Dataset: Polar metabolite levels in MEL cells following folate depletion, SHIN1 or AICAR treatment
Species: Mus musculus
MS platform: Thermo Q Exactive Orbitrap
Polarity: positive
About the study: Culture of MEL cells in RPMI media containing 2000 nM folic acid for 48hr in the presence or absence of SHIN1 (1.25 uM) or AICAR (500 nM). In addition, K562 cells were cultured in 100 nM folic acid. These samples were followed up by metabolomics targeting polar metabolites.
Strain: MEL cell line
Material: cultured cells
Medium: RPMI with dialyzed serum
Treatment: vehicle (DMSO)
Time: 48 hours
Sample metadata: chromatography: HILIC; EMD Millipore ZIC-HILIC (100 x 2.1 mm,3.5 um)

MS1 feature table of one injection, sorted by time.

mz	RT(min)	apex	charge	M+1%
98.071	0.09	1.6e6	-	-
128.107	0.19	8.3e5	-	-
128.118	0.27	2.7e6	-	-
112.087	0.27	2.7e6	-	-
122.072	0.27	2.0e6	-	-
140.082	0.27	2.0e6	-	-
149.082	0.27	1.9e6	-	-
110.071	0.27	1.8e6	-	-
137.082	0.27	1.6e6	-	-
99.055	0.27	1.6e6	-	-
119.082	0.27	1.6e6	-	-
111.092	0.27	1.5e6	-	-
153.114	0.27	1.5e6	-	-
97.076	0.27	1.3e6	-	-
163.098	0.27	1.2e6	-	-
130.098	0.27	1.1e6	-	-
142.098	0.27	1.0e6	-	-
87.055	0.27	7.4e5	-	-
138.103	0.27	7.3e5	-	-
115.087	0.27	7.1e5	-	-
136.087	0.27	6.5e5	-	-
86.097	0.27	6.0e5	-	-
84.056	0.27	5.0e5	-	-
89.071	0.27	5.0e5	-	-
109.076	0.27	4.2e5	-	-
167.129	0.27	4.1e5	-	-
144.077	0.27	4.1e5	-	-
153.077	0.27	3.7e5	-	-
100.039	0.27	3.2e5	-	-
144.113	0.27	3.2e5	-	-
140.118	0.27	3.1e5	-	-
128.107	0.34	7.9e5	-	-
103.087	0.46	2.3e6	-	-
126.103	0.46	1.8e6	-	-
87.092	0.46	1.4e6	-	-
112.087	0.46	1.2e6	-	-
81.045	0.46	1.2e6	-	-
128.118	0.46	1.1e6	-	-
101.071	0.46	1.1e6	-	-
83.060	0.46	8.5e5	-	-
111.092	0.46	7.9e5	-	-
110.071	0.46	6.0e5	-	-
130.098	0.46	5.7e5	-	-
119.082	0.46	4.7e5	-	-
99.055	0.46	4.3e5	-	-
97.076	0.46	4.0e5	-	-
89.071	0.46	3.4e5	-	-
98.071	0.59	5.0e5	-	-
101.071	0.71	2.8e6	-	-
128.118	0.71	2.6e6	-	-
112.087	0.71	2.3e6	-	-
83.061	0.71	2.1e6	-	-
119.082	0.71	1.5e6	-	-
111.092	0.71	1.4e6	-	-
110.071	0.71	1.4e6	-	-
153.114	0.71	1.2e6	-	-
149.082	0.71	1.1e6	-	-
97.076	0.71	1.1e6	-	-
99.055	0.71	1.0e6	-	-
130.098	0.71	9.8e5	-	-
142.098	0.71	8.9e5	-	-
128.082	0.71	8.6e5	-	-
87.055	0.71	6.7e5	-	-
115.087	0.71	6.2e5	-	-
89.071	0.71	5.7e5	-	-
84.056	0.71	4.1e5	-	-
155.093	0.71	4.1e5	-	-
127.087	0.71	4.0e5	-	-
167.129	0.71	3.6e5	-	-
95.061	0.71	3.6e5	-	-
129.102	0.71	3.4e5	-	-
117.066	0.71	3.2e5	-	-
144.113	0.71	3.1e5	-	-
144.077	0.71	3.0e5	-	-
109.076	0.71	3.0e5	-	-
166.109	0.89	4.8e5	-	-
111.092	0.91	1.0e6	-	-
179.093	0.91	8.3e5	-	-
176.106	0.91	4.9e5	-	-
135.079	0.91	4.2e5	-	-
161.082	0.91	3.4e5	-	-
196.120	0.91	2.9e5	-	-
83.061	1.01	2.2e6	-	-
149.082	1.01	2.0e6	-	-
123.079	1.01	1.3e6	-	-
136.062	1.01	1.3e6	-	-
86.097	1.01	1.3e6	-	-
99.055	1.01	1.0e6	-	-
97.076	1.01	8.8e5	-	-
73.076	1.01	8.5e5	-	-
74.097	1.01	8.4e5	-	-
136.087	1.01	6.2e5	-	-
104.107	1.01	5.8e5	-	-
95.061	1.01	3.2e5	-	-
150.103	1.01	3.0e5	-	-
126.103	1.06	2.3e6	-	-
87.092	1.06	2.1e6	-	-
101.071	1.06	2.0e6	-	-
128.118	1.06	1.6e6	-	-
110.071	1.06	1.0e6	-	-
